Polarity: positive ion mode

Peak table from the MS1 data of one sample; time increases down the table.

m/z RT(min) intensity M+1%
186.985 14.08 3.3e1 -
101.965 14.08 5.1e0 -
225.001 14.08 5.1e0 -
550.532 14.09 8.0e0 -
112.518 14.10 2.5e1 -
247.882 14.10 7.1e0 -
142.992 14.11 1.9e1 -
113.968 14.13 2.0e1 -
490.435 14.13 8.1e0 -
113.519 14.13 7.1e0 -
186.984 14.15 3.3e1 -
115.968 14.15 3.1e1 -
707.486 14.15 1.3e1 -
618.604 14.15 9.2e0 -
624.665 14.15 8.4e0 -
636.648 14.15 6.1e0 -
335.151 14.16 2.6e1 -
101.510 14.16 1.8e1 -
313.918 14.16 9.1e0 -
101.013 14.16 1.5e1 -
142.987 14.17 1.8e1 -
464.431 14.17 8.1e0 -
149.029 14.17 7.1e0 -
570.479 14.18 1.3e1 -
138.981 14.19 1.9e1 -
244.892 14.19 1.1e1 -
408.371 14.19 6.1e0 -
480.457 14.20 8.1e0 -
113.966 14.21 1.7e1 -
144.985 14.21 1.6e1 -
137.970 14.21 1.1e1 -
636.660 14.22 7.1e0 -
115.966 14.23 2.7e1 -
145.957 14.23 2.5e1 -
284.919 14.24 2.2e1 -
100.959 14.24 1.1e1 -
492.458 14.24 9.8e0 -
352.338 14.24 5.1e0 -
141.961 14.26 3.3e1 -
538.545 14.26 1.2e1 -
